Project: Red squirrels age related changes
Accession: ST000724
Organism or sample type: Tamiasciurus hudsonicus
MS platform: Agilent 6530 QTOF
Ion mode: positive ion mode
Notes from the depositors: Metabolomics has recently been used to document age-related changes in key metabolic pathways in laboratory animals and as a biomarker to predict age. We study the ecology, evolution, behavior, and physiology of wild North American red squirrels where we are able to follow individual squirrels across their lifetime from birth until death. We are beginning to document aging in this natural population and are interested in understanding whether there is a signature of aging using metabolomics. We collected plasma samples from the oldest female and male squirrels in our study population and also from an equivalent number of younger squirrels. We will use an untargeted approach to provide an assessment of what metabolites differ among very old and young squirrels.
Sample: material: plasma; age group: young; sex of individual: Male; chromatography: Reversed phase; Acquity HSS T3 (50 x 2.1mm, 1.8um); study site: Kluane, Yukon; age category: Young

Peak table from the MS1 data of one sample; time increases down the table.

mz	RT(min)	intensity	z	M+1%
851.030	23.18	3.5e3	-	-
844.570	23.19	9.2e3	-	-
794.534	23.19	8.9e3	-	-
448.766	23.19	7.7e3	-	-
414.253	23.19	5.3e3	-	-
771.536	23.19	3.9e3	-	-
807.558	23.19	3.5e3	-	-
538.419	23.19	3.1e3	-	-
918.547	23.19	2.8e3	1	65
451.273	23.19	2.7e3	-	-
440.373	23.19	7.4e3	1	46
417.752	23.19	4.6e3	2	56
874.040	23.19	3.3e3	-	-
877.027	23.19	3.2e3	1	75
843.031	23.19	3.2e3	-	-
866.037	23.19	2.9e3	-	-
496.355	23.19	2.7e3	-	-
167.109	23.20	1.5e4	2	28
829.552	23.20	5.9e3	-	-
580.432	23.20	4.7e3	-	-
187.622	23.20	4.2e3	-	-
916.543	23.20	3.1e3	-	-
263.237	23.21	8.1e3	-	-
445.759	23.21	6.0e3	-	-
854.049	23.21	4.2e3	1	80
437.764	23.22	8.3e3	-	-
845.564	23.22	7.1e3	-	-
846.054	23.22	4.0e3	-	-
821.574	23.23	8.9e3	-	-
782.534	23.23	2.6e3	1	66
832.040	23.24	7.6e3	1	51
364.713	23.24	7.3e3	-	-
382.226	23.24	6.5e3	-	-
415.753	23.24	3.1e3	-	-
809.534	23.24	9.5e3	2	85
824.043	23.24	6.9e3	-	-
323.227	23.24	6.3e3	-	-
364.253	23.24	5.0e3	-	-
421.259	23.24	3.4e3	-	-
547.886	23.24	3.1e3	1	48
365.227	23.24	2.8e3	-	-
825.554	23.25	8.8e3	-	-
378.780	23.25	3.9e3	2	58
427.255	23.25	3.8e3	-	-
414.755	23.26	1.5e4	2	47
770.531	23.26	1.1e4	-	-
802.031	23.26	6.1e3	1	43
407.754	23.26	5.1e3	-	-
344.697	23.26	3.8e3	2	47
811.018	23.26	3.5e3	1	62
423.746	23.26	3.4e3	-	-
422.263	23.26	3.1e3	-	-
803.021	23.26	2.8e3	-	-
759.546	23.27	3.3e3	-	-
479.336	23.27	3.1e3	-	-
822.024	23.27	2.6e3	-	-
894.550	23.28	4.0e3	-	-
456.765	23.28	3.4e3	-	-
826.031	23.28	2.9e3	-	-
823.030	23.29	3.9e3	-	-
420.760	23.29	2.9e3	-	-
825.028	23.29	2.8e3	-	-
780.549	23.30	6.5e3	1	52
861.566	23.30	5.9e3	-	-
377.720	23.30	3.7e3	2	42
538.389	23.30	2.9e3	-	-
860.575	23.31	1.3e4	-	-
602.417	23.31	1.0e4	1	34
436.761	23.31	9.6e3	2	59
438.758	23.31	5.3e3	2	48
835.032	23.31	4.5e3	-	-
413.344	23.31	3.5e3	-	-
437.759	23.32	8.8e3	2	57
434.768	23.32	3.6e3	-	-
847.042	23.32	3.5e3	-	-
309.696	23.32	2.9e3	-	-
821.579	23.33	1.3e4	-	-
837.051	23.33	9.3e3	1	79
420.764	23.33	4.1e3	-	-
815.039	23.34	6.4e3	-	-
369.158	23.34	5.1e3	-	-
628.935	23.34	4.5e3	2	83
386.780	23.34	4.3e3	2	46
914.534	23.34	3.3e3	1	70
261.175	23.34	3.2e3	-	-
824.032	23.34	3.0e3	-	-
920.547	23.34	2.9e3	-	-
910.554	23.34	2.7e3	-	-
420.268	23.34	5.1e3	1	41
877.580	23.34	4.3e3	-	-
848.044	23.34	3.3e3	-	-
899.558	23.35	5.4e3	1	91
628.432	23.35	3.3e3	-	-
345.278	23.35	2.8e3	-	-
606.449	23.36	7.6e3	1	37
849.046	23.36	3.5e3	-	-
846.045	23.36	3.3e3	-	-
770.541	23.37	9.2e3	-	-
321.279	23.37	7.4e3	-	-
865.038	23.37	3.8e3	-	-
845.037	23.37	3.5e3	-	-
859.045	23.37	2.9e3	1	73
860.588	23.38	1.7e4	1	47
835.556	23.38	1.2e4	-	-
836.044	23.38	8.9e3	-	-
367.142	23.38	8.8e3	1	21
449.265	23.38	4.8e3	-	-
858.039	23.38	3.2e3	-	-
830.043	23.39	3.9e3	-	-
175.622	23.39	4.8e3	-	-
814.035	23.41	8.4e3	-	-
351.147	23.41	5.6e3	-	-
435.754	23.41	5.3e3	-	-
807.561	23.41	4.8e3	-	-
791.548	23.41	4.1e3	-	-
827.040	23.41	4.1e3	-	-
805.030	23.41	2.8e3	1	64
413.757	23.42	5.2e3	2	48
816.043	23.42	3.9e3	-	-
353.145	23.42	2.9e3	-	-
901.543	23.42	2.9e3	-	-
414.746	23.42	2.8e3	-	-
479.336	23.42	2.8e3	-	-
788.578	23.43	1.8e4	1	52
449.271	23.43	2.9e3	-	-
619.295	23.43	2.8e3	1	44
810.565	23.44	1.4e4	1	53
777.579	23.44	5.9e3	-	-
805.045	23.44	2.6e3	-	-
889.570	23.44	3.8e3	-	-
886.567	23.44	3.7e3	1	68
440.263	23.44	3.0e3	-	-
843.034	23.44	2.8e3	-	-
437.261	23.44	2.7e3	-	-
440.771	23.45	1.1e4	1	48
441.290	23.45	8.2e3	-	-
449.767	23.45	4.6e3	2	65
894.550	23.45	3.2e3	-	-
885.573	23.45	2.9e3	-	-
450.763	23.45	2.9e3	2	71
669.470	23.45	2.7e3	-	-
862.564	23.46	1.8e4	1	58
870.574	23.46	6.0e3	-	-
853.569	23.46	4.7e3	-	-
760.564	23.46	3.9e3	1	56
926.539	23.46	2.9e3	1	68
673.505	23.46	2.9e3	1	46
846.578	23.47	1.6e4	-	-
910.578	23.47	5.6e3	1	66
890.571	23.47	4.5e3	1	58
439.764	23.47	3.9e3	-	-
889.562	23.47	3.7e3	-	-
873.569	23.47	3.1e3	-	-
854.574	23.48	8.4e3	-	-
423.326	23.48	5.5e3	-	-
911.555	23.48	3.3e3	1	79
904.546	23.48	2.8e3	1	72
419.267	23.49	9.9e3	-	-
430.769	23.49	9.4e3	2	55
661.525	23.49	4.2e3	-	-
925.527	23.49	3.6e3	-	-
504.348	23.49	3.4e3	1	35
835.042	23.49	2.7e3	-	-
188.630	23.49	7.0e3	-	-
833.582	23.49	5.2e3	-	-
943.529	23.49	2.6e3	-	-
297.279	23.50	1.8e4	1	21
594.450	23.50	1.1e4	1	36
809.559	23.50	7.1e3	-	-
168.116	23.50	6.7e3	-	-
616.433	23.50	4.1e3	1	46
415.356	23.50	2.6e3	-	-
541.354	23.51	1.3e4	1	33
525.363	23.51	8.3e3	1	38
718.502	23.51	6.3e3	1	51
399.326	23.51	5.6e3	-	-
412.766	23.51	2.8e3	-	-
503.375	23.51	2.6e3	-	-
837.049	23.52	5.7e3	-	-
828.045	23.52	4.3e3	-	-
445.366	23.53	1.8e4	1	32
908.555	23.53	3.9e3	1	62
437.759	23.54	1.0e4	2	47
758.542	23.54	7.0e3	1	56
831.584	23.54	5.3e3	-	-
436.276	23.54	5.0e3	-	-
776.546	23.54	4.3e3	-	-
437.265	23.54	2.9e3	-	-
429.769	23.54	6.5e3	2	31
358.712	23.54	6.2e3	2	50
463.378	23.54	5.8e3	1	33
392.796	23.54	5.3e3	2	56
378.729	23.55	1.2e4	2	42
839.059	23.55	7.3e3	-	-
829.052	23.55	4.9e3	-	-
369.158	23.55	3.4e3	-	-
902.538	23.56	4.8e3	1	55
436.767	23.56	4.8e3	-	-
438.757	23.56	4.7e3	2	57
435.778	23.57	9.0e3	2	56
444.767	23.57	3.9e3	-	-
840.048	23.58	3.6e3	-	-
678.469	23.58	3.0e3	1	42
829.566	23.59	1.7e4	2	75
830.578	23.59	1.4e4	-	-
831.058	23.59	4.9e3	-	-
788.562	23.59	3.7e3	-	-
833.064	23.59	3.1e3	1	78
822.060	23.60	5.3e3	1	34
742.536	23.60	5.0e3	1	49
411.770	23.60	3.5e3	2	53
904.525	23.60	3.3e3	-	-
422.266	23.60	3.1e3	-	-
707.568	23.61	6.1e3	1	43
897.530	23.61	5.8e3	-	-
898.534	23.61	5.5e3	-	-
651.957	23.61	4.6e3	2	80
760.552	23.61	4.2e3	1	52
886.553	23.61	4.0e3	1	71
783.549	23.61	3.5e3	-	-
813.567	23.61	3.3e3	-	-
547.336	23.61	3.1e3	-	-
717.551	23.61	3.0e3	-	-
912.590	23.61	2.8e3	-	-
842.056	23.62	4.8e3	-	-
947.728	23.62	3.7e3	1	63
271.679	23.62	3.5e3	-	-
900.544	23.62	2.7e3	-	-
859.581	23.63	6.6e3	-	-
850.052	23.63	3.9e3	-	-
851.045	23.63	3.3e3	1	60
906.537	23.63	3.0e3	1	62
440.771	23.64	1.0e4	-	-
809.579	23.64	8.2e3	-	-
888.570	23.64	7.9e3	1	59
390.729	23.64	5.3e3	2	47
873.580	23.64	4.4e3	-	-
861.563	23.64	4.3e3	-	-
877.563	23.64	3.2e3	-	-
862.054	23.64	2.9e3	1	66
880.562	23.64	7.5e3	-	-
432.772	23.64	7.1e3	2	62
406.759	23.64	5.3e3	2	48
882.559	23.64	4.8e3	1	72
922.532	23.64	3.6e3	1	63
367.337	23.64	3.5e3	-	-
449.762	23.64	3.3e3	2	61
926.537	23.64	2.6e3	-	-
697.525	23.66	1.4e4	1	45
874.577	23.66	1.2e4	1	56
896.552	23.66	6.5e3	-	-
441.274	23.66	6.0e3	-	-
850.040	23.66	2.8e3	-	-
417.750	23.66	2.7e3	-	-
705.553	23.67	1.0e4	1	44
829.588	23.67	6.2e3	-	-
357.250	23.67	6.2e3	2	40
671.486	23.67	5.7e3	1	54
451.282	23.67	4.2e3	1	32
806.564	23.67	4.2e3	-	-
727.535	23.67	3.3e3	-	-
811.584	23.67	3.2e3	-	-
898.553	23.67	2.7e3	-	-
400.792	23.68	8.6e3	2	54
841.049	23.68	4.3e3	-	-
759.540	23.68	3.1e3	-	-
821.052	23.68	2.9e3	1	67
891.553	23.69	3.7e3	-	-
941.513	23.69	3.3e3	-	-
428.259	23.69	3.3e3	-	-
555.370	23.70	1.5e4	1	30
902.527	23.70	4.1e3	1	71
630.447	23.71	1.6e4	1	37
323.710	23.71	4.6e3	2	42
517.386	23.71	4.4e3	1	39
882.544	23.71	4.3e3	1	75
539.375	23.72	1.1e4	1	39
418.759	23.72	3.8e3	-	-
843.041	23.72	3.2e3	1	66
811.594	23.73	4.6e3	-	-
608.995	23.73	2.9e3	-	-
829.603	23.74	9.6e3	-	-
431.766	23.74	7.4e3	2	54
441.773	23.74	6.1e3	2	57
806.564	23.74	5.6e3	-	-
433.778	23.74	4.6e3	2	46
740.557	23.74	4.1e3	-	-
436.279	23.74	2.7e3	-	-
453.329	23.74	2.6e3	-	-
855.588	23.74	9.6e3	-	-
870.575	23.74	6.5e3	-	-
786.581	23.74	4.3e3	-	-
720.522	23.75	4.7e3	-	-
728.532	23.75	3.4e3	-	-
792.554	23.75	3.0e3	-	-
370.257	23.76	1.6e4	2	41
784.559	23.76	6.5e3	-	-
379.244	23.76	6.3e3	2	60
725.546	23.76	5.1e3	1	63
770.039	23.76	4.3e3	2	109
791.545	23.76	2.6e3	-	-
506.361	23.78	1.8e4	1	31
351.147	23.78	9.6e3	-	-
819.564	23.78	9.0e3	-	-
820.051	23.78	8.2e3	1	38
890.562	23.78	7.2e3	1	56
475.380	23.78	5.9e3	-	-
884.567	23.78	4.9e3	-	-
428.761	23.78	4.7e3	2	55
902.521	23.78	4.2e3	-	-
353.147	23.78	3.8e3	-	-
781.524	23.78	2.9e3	-	-
421.772	23.78	2.9e3	-	-
832.049	23.78	2.7e3	-	-
427.756	23.79	6.7e3	-	-
428.755	23.79	5.2e3	2	50
758.540	23.79	5.1e3	-	-
778.535	23.79	3.7e3	-	-
492.407	23.79	3.7e3	1	36
422.776	23.79	3.3e3	-	-
453.764	23.79	3.3e3	2	61
292.123	23.79	2.8e3	-	-
843.051	23.79	2.8e3	-	-
650.507	23.79	2.7e3	-	-
774.563	23.79	1.7e4	1	49
927.531	23.79	7.8e3	1	71
780.046	23.79	2.9e3	1	57
406.757	23.79	2.9e3	-	-
828.600	23.80	1.8e4	-	-
385.346	23.80	7.5e3	1	33
806.581	23.80	5.1e3	-	-
882.534	23.80	3.3e3	-	-
885.569	23.80	2.8e3	-	-
926.590	23.80	2.7e3	-	-
743.568	23.81	1.5e4	1	68
625.412	23.81	1.3e4	1	39
380.269	23.81	7.9e3	2	49
626.413	23.81	5.3e3	1	38
731.563	23.81	3.4e3	-	-
185.988	23.81	3.3e3	-	-
868.598	23.82	1.1e4	1	52
856.589	23.82	5.6e3	-	-
738.545	23.82	4.1e3	1	61
176.953	23.82	3.9e3	-	-
673.503	23.83	1.1e4	1	40
182.969	23.83	7.2e3	-	-
101.965	23.83	7.0e3	-	-
174.958	23.83	6.8e3	-	-
674.500	23.83	5.1e3	-	-
671.491	23.83	4.5e3	-	-
786.586	23.83	4.1e3	-	-
133.930	23.83	3.6e3	-	-
98.961	23.83	3.6e3	-	-
790.570	23.83	2.8e3	-	-
144.968	23.83	2.6e3	-	-
99.969	23.84	1.8e4	-	-
141.960	23.84	1.2e4	-	-
127.957	23.84	9.7e3	-	-
811.585	23.84	6.7e3	1	83
159.982	23.84	5.8e3	-	-
653.476	23.84	4.8e3	1	49
878.577	23.84	4.3e3	1	63
677.555	23.84	4.1e3	-	-
113.976	23.84	3.4e3	-	-
205.988	23.84	3.3e3	-	-
155.003	23.84	3.1e3	-	-
186.981	23.84	1.7e4	1	14
140.995	23.84	1.5e4	-	-
830.607	23.84	6.0e3	-	-
853.601	23.84	4.5e3	-	-
139.983	23.84	2.7e3	-	-
794.550	23.84	2.7e3	-	-
788.594	23.85	9.1e3	1	54
173.962	23.85	7.6e3	-	-
142.991	23.85	6.2e3	-	-
167.009	23.85	4.4e3	-	-
831.592	23.85	2.9e3	-	-
122.978	23.85	2.8e3	-	-
764.538	23.85	2.8e3	1	69
810.586	23.86	1.3e4	-	-
440.768	23.86	7.6e3	-	-
393.757	23.86	6.4e3	-	-
373.244	23.86	5.0e3	2	46
779.532	23.86	4.9e3	-	-
138.972	23.86	4.2e3	-	-
785.041	23.86	3.7e3	1	75
394.756	23.86	3.3e3	-	-
126.986	23.86	3.2e3	-	-
768.543	23.86	3.0e3	-	-
769.528	23.86	2.8e3	-	-
719.568	23.87	1.4e4	1	45
481.369	23.87	8.1e3	1	35
785.538	23.87	7.1e3	-	-
741.549	23.87	6.1e3	-	-
836.575	23.87	5.4e3	1	56
762.560	23.87	4.3e3	-	-
773.522	23.87	3.9e3	-	-
708.529	23.87	3.6e3	2	85
788.047	23.87	2.7e3	-	-
814.581	23.88	5.6e3	-	-
